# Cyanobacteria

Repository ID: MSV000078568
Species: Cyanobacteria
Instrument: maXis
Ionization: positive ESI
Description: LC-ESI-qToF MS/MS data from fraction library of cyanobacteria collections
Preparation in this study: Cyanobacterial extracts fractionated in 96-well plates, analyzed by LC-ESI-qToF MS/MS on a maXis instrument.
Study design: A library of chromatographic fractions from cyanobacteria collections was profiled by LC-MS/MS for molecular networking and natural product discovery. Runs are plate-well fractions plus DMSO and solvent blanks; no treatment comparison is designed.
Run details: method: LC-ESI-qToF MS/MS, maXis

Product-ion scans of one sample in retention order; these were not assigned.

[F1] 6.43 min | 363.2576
111.0803:20  126.1017:24  137.0532:20  168.0561:23  179.0515:24  179.1314:24  195.9079:24  205.9707:22  223.1207:20  226.9502:23  249.1397:40  261.1803:20  265.2029:20  271.1413:23  284.2814:20  309.6704:23  312.0144:21  315.1794:23  317.2073:45  321.2003:100  322.2117:29  323.2084:20  326.1132:29  347.2074:20  361.1441:26  361.1973:23  361.2337:83

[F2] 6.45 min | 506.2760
504.2442:100

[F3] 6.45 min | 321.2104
105.0690:11  109.0278:6  128.0581:7  132.0413:5  139.1488:5  147.0791:6  147.1226:7  158.9561:5  179.1405:12  181.7835:6  188.1279:6  199.0711:5  199.1331:5  205.1259:7  217.1380:6  227.0231:6  254.1194:6  261.1281:7  271.7412:5  275.1938:7  277.2138:14  278.2165:11  290.2146:6  303.1865:6  314.1730:6  319.0491:12  319.1358:11  319.2220:100

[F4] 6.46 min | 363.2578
62.0556:8  115.0567:9  127.0416:10  142.0800:10  155.0508:9  168.0549:9  168.0818:8  171.1300:10  175.0103:9  179.1387:11  186.9205:9  226.9541:9  251.0417:9  259.1155:11  265.8254:8  281.0521:10  283.0409:10  286.3152:9  321.2014:100  322.2039:44  323.2154:11  330.9543:8  344.2946:8  347.2072:8  347.3036:9  360.2303:8  361.1501:9  361.2316:72

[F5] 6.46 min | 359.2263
135.1145:13  139.1136:13  161.1290:16  169.1647:16  179.1403:19  182.1218:14  192.0740:14  195.1396:15  199.1273:13  201.1498:16  208.0380:16  214.1364:12  229.0715:16  229.1603:13  245.0672:19  251.1458:14  261.0703:13  275.1938:15  277.1021:13  279.1069:13  311.2412:14  318.1721:15  321.2015:100  329.6918:16  342.3070:13  357.1989:42  357.2889:13  357.3214:13

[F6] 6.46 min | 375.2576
99.0825:61  105.0701:50  115.1016:68  121.1011:60  122.0909:57  123.0980:54  129.0736:64  154.0388:51  189.0874:72  193.0821:56  193.1181:51  202.0787:56  223.1235:54  235.1891:54  245.0983:72  249.1430:60  251.2121:67  276.1587:51  279.1618:54  291.1988:68  301.1349:71  304.9078:71  319.2202:54  341.2142:53  342.2481:51  360.2250:100  372.2812:51  373.2169:57

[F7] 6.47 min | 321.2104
147.0793:4  277.2175:9  289.2079:5  319.2224:100

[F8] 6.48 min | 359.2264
102.1007:14  106.0744:13  121.0728:13  124.9045:12  125.0981:11  149.1004:12  158.9688:12  159.1169:11  165.1303:13  179.1432:12  198.0898:13  229.0761:20  259.0870:11  261.1510:13  263.1522:12  277.2154:14  286.1707:12  293.1928:11  297.2212:11  315.1055:12  319.2296:13  321.2035:100  321.2385:18  336.7149:11  344.2915:13  356.7028:11  357.1987:56  357.2604:11

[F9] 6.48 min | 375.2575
130.0661:70  137.1163:48  202.1611:51  209.1134:54  231.1020:49  241.1358:49  249.0499:59  249.1473:51  251.0484:53  255.0725:59  260.1549:55  266.2511:59  279.1538:92  280.1657:52  289.9812:55  297.1217:64  314.1841:60  315.7383:51  317.8531:51  319.2136:53  325.0828:57  329.0963:48  335.1755:54  345.1525:53  349.1872:49  360.2278:65  361.2316:52  373.2325:100

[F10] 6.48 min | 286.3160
102.0927:54  113.0589:86  113.1308:54  143.9892:62  153.0722:80  179.1369:59  185.9859:65  187.1467:52  216.8011:58  220.9381:73  233.0729:49  235.2138:56  236.1029:73  241.1883:62  243.0899:80  263.2136:61  264.1605:62  266.9205:68  268.2163:54  273.2101:59  284.1675:68  284.2917:100  284.3286:48

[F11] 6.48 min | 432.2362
97.0074:43  102.0565:41  139.0199:52  168.9450:56  169.0563:41  178.0676:45  187.0378:54  230.0684:41  267.1580:38  288.1066:46  297.1011:50  313.1653:45  323.2184:44  331.0272:38  333.2216:39  341.1890:40  363.2489:43  363.3037:40  370.2180:37  373.0265:37  373.0880:39  381.6946:38  388.2232:100  398.2827:41  398.7292:38  400.2831:36  402.2821:35  430.2962:42

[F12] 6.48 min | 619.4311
319.2220:14  321.2019:100  322.2064:20  323.2130:19  324.2192:6

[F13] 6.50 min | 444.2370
129.9820:24  196.1058:22  256.0332:24  267.1903:26  268.2128:22  288.9177:27  321.2007:42  324.2864:22  330.7192:22  338.1076:24  359.2331:22  365.1305:25  369.1156:20  373.2069:22  374.1034:23  375.0856:22  375.2167:20  385.1799:30  394.2056:26  401.2350:22  403.2644:21  426.2735:20  428.2729:21  436.7374:24  441.2146:20  441.2647:100  441.7733:43  442.2718:40

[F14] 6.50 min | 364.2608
99.0449:14  131.0849:16  189.0957:19  189.8299:14  190.1262:12  199.0657:22  203.1384:13  217.1558:14  226.9543:14  229.1062:13  237.1461:22  266.2509:15  268.1835:14  285.2386:13  286.3099:24  302.2933:13  318.2106:15  321.2012:100  322.2001:38  323.2133:14  328.3419:14  333.1560:16  344.2838:13  345.2558:15  348.2058:15  352.7890:18  361.2427:14  362.2345:44

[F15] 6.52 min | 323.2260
118.9384:5  123.0762:5  133.1018:5  153.0883:5  155.1056:6  170.2047:5  180.0693:6  187.0107:5  196.1088:5  197.0766:91  198.0807:9  200.1344:6  232.0683:6  239.2051:6  242.1012:6  250.3017:5  261.0804:5  275.1646:5  277.2108:15  279.1954:9  280.1659:6  292.2736:5  301.1424:5  303.2285:8  306.2445:5  321.1238:5  321.2017:100  321.2796:6

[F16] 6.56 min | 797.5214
60.9989:35  97.0252:32  155.1056:40  211.1996:31  305.1797:41  313.2700:35  323.1804:36  325.2051:38  341.1929:34  349.1801:32  352.2178:32  381.3101:30  395.2316:32  425.2228:36  469.2801:100  471.2848:43  492.8636:34  569.2999:42  617.8598:31  619.4675:32  727.4608:32  731.1964:32  745.4193:33  753.1609:34  760.4870:42  793.4772:44  794.4525:41  794.4884:54

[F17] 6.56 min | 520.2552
95.0862:79  210.9914:78  251.1874:82  270.3067:62  279.1902:76  291.2028:75  294.2198:63  302.1450:73  307.1159:62  309.1878:63  323.2111:71  425.2105:73  427.8041:89  444.1564:100  454.8278:75  458.2469:68  460.2088:62  469.2231:62  473.2239:75  481.1410:75  487.2504:81  501.2768:79  504.2222:70  504.3026:75  505.3848:90  517.2046:73  517.2704:65  517.3204:65

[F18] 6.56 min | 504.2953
180.0999:69  192.1241:62  193.2015:58  208.9495:53  210.1106:58  213.0665:51  239.1313:59  243.1106:55  301.2185:55  323.2197:58  328.2595:51  334.1417:51  345.1528:50  349.2731:60  357.2897:53  364.2683:58  374.6739:82  378.1879:62  414.3676:58  435.1838:56  441.1372:50  444.6766:63  465.4583:54  483.2257:59  489.2779:62  501.2367:54  502.2628:100  502.7707:69

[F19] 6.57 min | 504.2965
144.0702:57  157.0172:72  173.0516:51  197.9633:61  218.0892:76  241.1353:75  267.1282:54  279.1966:84  296.2812:51  319.2450:58  323.1974:53  339.9028:51  342.9737:72  370.1636:62  379.1357:51  379.1667:53  381.1730:61  381.2002:56  416.1998:56  433.1878:70  441.6796:56  469.3037:53  472.2619:59  501.3170:100  501.6587:68  502.0600:57  502.2145:52  502.3232:52

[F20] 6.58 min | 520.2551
123.1134:68  131.0209:71  155.0333:84  165.1249:67  176.0307:62  276.1685:78  297.1417:73  323.2242:100  332.1791:59  353.2148:60  359.1496:59  361.2423:67  363.1855:60  383.2314:64  385.1859:71  385.8385:57  400.2281:67  407.2024:64  426.6840:87  429.2326:79  441.1569:60  444.1845:62  458.0240:68  462.1694:65  501.2977:83  517.2132:78  517.3734:68  518.2157:62

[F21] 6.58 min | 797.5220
55.9709:55  171.0909:70  182.9768:47  228.9433:46  230.1404:47  244.0182:47  277.1981:51  286.2476:76  294.9363:47  309.1904:51  357.1232:51  392.1939:53  407.2466:74  430.1114:63  449.2324:52  462.2849:48  469.2760:60  483.3425:54  568.2653:48  569.2743:88  577.3807:52  580.6729:53  619.3729:53  637.4989:51  680.8096:53  730.4464:47  748.4197:52  794.4692:100

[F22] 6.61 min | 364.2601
109.1006:31  158.9661:63  171.1144:39  173.9010:35  180.0648:36  195.1035:30  206.0620:34  208.1299:38  221.0562:31  226.9511:31  237.1006:39  247.1279:33  257.0500:32  266.2410:44  279.1568:31  282.1944:36  284.8050:33  286.3075:100  307.8586:30  321.2038:46  326.1526:30  330.1944:38  340.3839:32  344.2873:33  361.2355:43  362.2409:39  362.2946:34  362.6965:31

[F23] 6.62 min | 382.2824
121.0687:60  121.0950:56  122.0650:93  127.0111:68  144.0899:62  149.0899:65  179.0999:62  182.9668:57  188.1232:88  193.1492:66  200.1713:63  235.0434:63  260.2133:69  274.2447:56  276.2259:62  313.1953:68  314.2694:60  316.2130:57  318.2737:60  341.2191:56  347.2688:59  363.1718:56  371.2074:76  379.0675:57  379.1372:72  379.2303:60  379.7226:72  380.2453:100

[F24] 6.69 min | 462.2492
124.0782:13  132.9738:11  196.0276:10  199.0066:13  200.0242:11  207.1692:10  209.0757:10  235.1217:10  291.1852:10  295.0972:10  303.2385:10  315.3206:11  317.1718:10  319.1491:11  329.1789:12  337.1578:11  347.1813:14  359.2215:16  361.0609:10  375.1702:12  380.1830:10  383.2043:11  412.1980:10  425.7638:10  429.9176:10  434.2285:11  442.1960:10  460.2548:100

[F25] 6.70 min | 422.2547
131.0477:43  132.0478:14  140.1413:15  148.0741:23  149.0797:10  167.0220:11  174.0533:9  175.0946:9  184.0509:22  186.0502:10  207.1741:14  211.0574:15  224.2100:13  243.0896:10  296.0964:10  296.7440:12  329.1816:10  343.2135:9  354.2439:18  363.6903:9  377.2376:9  390.2168:100  391.2189:28  392.2176:45  397.2635:10  404.2159:10  419.2756:16  420.2441:13

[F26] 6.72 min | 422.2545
76.0860:7  103.0522:12  131.0472:38  140.1421:8  148.0753:19  149.0751:8  150.0317:7  150.0926:7  161.0712:6  167.0253:10  168.0228:7  184.0487:8  195.0983:6  210.0298:7  215.0465:8  224.2000:7  273.1478:7  280.1068:10  296.0798:6  390.2171:100  391.2185:20  392.2190:33  392.3131:8  393.2242:11  394.2076:7  419.2039:7  419.2751:10  420.1845:7

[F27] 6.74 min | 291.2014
97.0998:71  101.0919:49  102.0909:57  105.0705:63  116.1121:57  117.0641:51  119.0899:52  123.0808:54  125.0895:51  140.1018:54  143.1240:53  149.1004:89  158.1147:66  160.1313:100  164.1195:51  179.1453:66  204.9016:56  223.1290:68  246.0787:65  247.0569:65  247.1709:58  251.0585:57  256.1806:62  262.1626:51  273.1878:52  273.2134:84  274.2217:52  289.2157:58

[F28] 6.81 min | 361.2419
56.8965:5  105.0682:15  122.0948:14  133.0980:5  158.9614:5  165.1279:5  189.1561:6  207.1008:6  207.9323:5  218.1539:8  221.1098:5  230.1530:5  233.1185:5  234.1468:5  239.1743:5  249.1379:5  286.3046:7  305.2491:5  308.6664:6  317.2086:6  328.1007:7  328.2628:100  329.2670:37  341.2038:5  343.2232:8  343.2530:6  359.1669:10  359.2185:80

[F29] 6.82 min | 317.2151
95.0823:41  111.1098:43  117.0682:35  129.0512:46  149.0532:41  172.9499:47  205.1577:42  215.1428:49  227.1795:39  233.9824:48  242.2343:43  258.2837:36  269.0809:61  275.2009:40  301.0146:35  309.2121:50  315.2245:100

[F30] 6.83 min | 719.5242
76.8814:5  99.8986:6  126.0929:5  149.1018:7  161.0939:6  190.1182:5  253.1120:5  287.1413:5  292.2769:5  314.2654:5  315.2328:6  328.2587:6  347.1819:5  359.2123:5  360.2603:5  361.2341:24  362.0114:5  362.2356:9  379.2645:5  382.2712:100  383.2704:30  384.2725:10  522.3858:5  573.2021:6  657.6935:7  716.4186:9  716.4814:5  717.7819:8

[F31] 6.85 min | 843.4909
149.0996:55  167.1084:38  177.1634:38  205.8684:37  265.9626:40  268.9605:38  283.1021:42  291.2541:45  299.9593:42  309.2091:38  310.2073:45  328.2598:38  361.2361:37  365.1966:39  451.1598:36  498.4028:69  516.3346:41  588.2457:48  601.4373:44  641.3817:38  659.3546:56  660.3696:46  681.4078:50  682.4542:48  683.4476:45  839.4774:37  840.4280:46  841.5295:100

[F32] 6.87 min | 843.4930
163.0706:38  213.0552:41  241.1333:40  300.0836:38  302.1004:38  313.2753:46  382.2733:57  416.2408:41  439.2254:50  449.2090:48  480.3387:37  485.3857:39  488.2929:48  497.3904:39  543.2653:39  552.7606:36  563.8071:36  587.2332:53  635.8945:36  637.3157:47  640.1325:44  659.3667:75  662.7986:35  733.4434:40  823.9115:35  840.5150:36  841.5257:100  841.6351:47

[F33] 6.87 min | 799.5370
167.0725:16  262.1916:13  285.2424:28  286.2421:13  325.8412:14  353.2257:17  365.2419:14  375.2140:13  381.1940:19  382.2693:100  383.2849:33  394.9753:14  437.2255:15  447.2622:15  469.2697:19  470.2850:14  474.1125:17  523.3003:13  547.3506:14  610.3441:17  619.4597:17  623.4185:17  623.4736:15  635.4579:13  755.1899:14  779.4833:14  796.5041:16  797.4681:16

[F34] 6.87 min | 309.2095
103.0383:55  114.8865:49  119.0841:41  136.0048:50  141.0504:41  147.0797:43  149.0972:43  162.1012:45  166.0963:41  207.1355:64  210.1022:46  219.1760:50  221.1482:48  221.1547:39  235.0191:39  246.8911:60  261.1838:42  263.1980:48  272.8786:42  273.2601:38  294.2578:48  307.1582:43  307.1902:100  307.2664:43

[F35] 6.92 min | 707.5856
348.2862:32  349.2895:11  382.2715:100  383.2741:25

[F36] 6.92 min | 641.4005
97.0272:4  193.0799:4  220.9355:4  247.1630:6  247.2225:4  264.9508:4  287.0202:5  287.2529:4  315.1943:5  317.2093:10  348.2861:100  349.2884:14  350.2907:9  430.7404:5  464.3557:5  469.2808:6  470.2776:4  549.3588:4  555.2993:4  603.3422:4  639.4056:20  641.3921:32

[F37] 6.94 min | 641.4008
317.2031:8  348.2851:100  349.2870:27  469.2801:5  639.4005:7

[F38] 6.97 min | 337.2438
91.0575:10  97.1016:10  109.1032:19  133.0635:16  138.0712:9  145.0996:14  149.1320:11  151.1089:20  165.0843:11  197.1488:12  207.1027:12  227.1824:11  233.1160:20  237.1643:9  257.1940:14  259.9464:15  263.1970:22  273.1842:28  274.1822:16  275.2015:15  291.1954:48  292.1932:21  293.2101:100  294.2102:15  316.2195:9  319.2205:30  320.2270:13  321.2390:23

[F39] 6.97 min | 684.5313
348.2856:100  349.2885:26  350.2937:4  359.2172:31  360.2231:9

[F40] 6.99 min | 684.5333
348.2849:100  349.2888:35  350.2918:5  359.2169:58  360.2222:9  361.2313:12

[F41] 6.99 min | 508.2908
115.9552:54  135.0105:59  173.0800:100  181.0437:60  195.0008:62  221.1243:59  231.0988:60  276.2052:50  285.2352:51  296.8470:76  302.8056:55  327.1960:57  329.1718:56  335.1970:50  336.9995:53  346.8885:55  349.1794:50  356.1538:61  365.7887:57  413.8889:55  421.2256:53  426.2281:61  441.6884:51  472.3065:64  478.1107:57  479.2603:59  500.5498:60  506.2234:51

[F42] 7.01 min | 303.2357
105.0721:46  107.0789:55  133.0977:54  136.1180:56  139.1109:67  149.1257:87  161.1262:62  163.1080:54  163.1411:50  171.1082:72  173.1358:55  185.0936:54  193.1567:51  197.1325:59  203.1495:53  217.1936:55  219.0925:86  223.1659:55  241.1967:56  259.1987:40  263.8495:50  286.1432:53  301.1247:100  301.3293:71

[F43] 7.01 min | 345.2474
59.9000:43  125.0978:62  132.0778:50  153.0891:50  155.1424:48  163.0699:58  175.0076:48  175.0919:49  206.8655:51  233.1605:68  239.0936:56  239.1429:55  240.2244:61  258.2990:45  261.2148:100  267.2269:42  272.1283:48  275.1936:44  277.1682:45  279.2431:68  280.2317:62  286.3048:63  286.3385:92  303.2383:44  307.2581:52  327.2154:77  329.2437:49  343.7038:74

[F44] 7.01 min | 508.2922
155.0630:65  156.0684:100  173.0777:84  181.0328:75  187.0647:75  198.0501:70  207.1690:74  263.1452:70  275.2002:65  331.1714:68  357.6801:95  371.9578:65  376.2192:68  380.3884:77  405.9462:65  406.9091:95  407.1220:93  440.9771:65  449.1395:86  451.7923:81  460.1690:79  462.2506:67  473.3004:65  482.0219:77  489.1796:77  489.3160:91  505.3232:53  506.2741:63

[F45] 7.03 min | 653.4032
121.0640:9  151.1648:9  203.0533:8  256.2403:9  267.1871:8  286.2469:11  313.2689:10  317.2051:40  319.2170:10  320.2277:8  332.0054:9  334.2795:9  349.2986:10  359.2192:100  360.2229:18  361.2336:21  363.2315:13  395.2076:11  425.1761:23  426.1805:9  428.8910:9  449.1824:8  451.3384:8  452.3347:16  468.9983:8  469.2807:23  470.2778:9  650.4462:11

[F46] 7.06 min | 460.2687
140.9157:35  148.0806:34  148.1218:45  171.0603:42  175.1084:36  177.1078:34  185.0185:42  189.1756:46  199.0914:45  223.0618:38  241.0683:45  277.1362:35  280.9330:41  303.2291:40  308.8977:34  325.0583:35  329.7002:41  331.2089:35  336.1679:46  339.1391:100  357.1509:40  362.8380:34  375.1752:41  423.4111:58  433.2972:46  439.3471:39  457.2192:35  458.0130:39

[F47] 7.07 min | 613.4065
98.0947:9  123.1161:8  145.0974:8  149.0962:13  241.1385:16  247.1258:8  285.1923:8  285.2404:100  286.2386:36  311.1410:10  317.2026:11  319.1395:9  345.2382:10  355.2458:22  365.2265:9  385.1847:35  451.3410:58  452.3432:24  501.3486:8  522.3535:9  525.3098:10  540.7258:9  595.3850:10  596.3905:16  609.7686:9  610.3173:9  611.4359:8  611.7164:8

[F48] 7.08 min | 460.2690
135.0409:95  141.0008:77  148.0758:96  156.9829:70  165.0591:100  167.0776:86  170.0492:65  197.0411:89  202.0766:81  222.0612:61  262.1883:68  290.1716:77  311.8044:72  327.9318:75  335.2272:72  335.6792:81  339.1230:61  340.1281:79  391.1674:63  393.2130:61  401.1181:88  414.2588:67  418.2260:72  428.2013:60  436.9008:79  443.3100:63  445.3406:68

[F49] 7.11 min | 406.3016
124.0586:46  147.1158:59  189.0633:57  191.1434:100  192.0415:73  203.9538:51  204.1500:61  224.2047:52  260.2067:49  279.0446:57  286.1947:53  291.6889:63  293.1320:45  314.8870:54  315.2792:58  316.2255:53  319.1927:61  321.2549:46  329.1401:48  340.1682:61  345.2455:47  365.1597:83  381.1588:47  387.7304:47  389.2015:52  391.7539:73  403.2573:47  404.2290:71

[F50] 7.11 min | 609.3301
107.0834:38  125.0960:39  141.0433:41  146.0363:38  149.0898:42  179.1078:42  226.9458:39  271.3222:40  284.1646:44  285.2378:77  289.1586:40  298.1732:65  305.2599:36  317.2010:38  321.2396:42  323.1484:39  327.1824:43  341.2042:42  351.1766:44  363.2095:40  364.1284:38  376.6956:38  385.1824:74  417.1676:100  439.2501:36  443.2637:37  454.3274:41  509.2764:42

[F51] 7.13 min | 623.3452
140.1464:85  155.1106:63  231.0659:61  233.1187:59  256.1324:69  276.1660:63  284.1913:55  285.2559:59  298.1706:80  313.2255:56  313.2819:68  318.2190:63  348.2807:84  361.2357:55  363.1296:59  364.1316:100  399.2185:72  405.1979:95  431.1833:68  443.0581:63  467.2464:77  537.8043:61  542.7636:55  547.8528:55  551.2822:75  605.3184:56  605.4018:55  606.3453:60
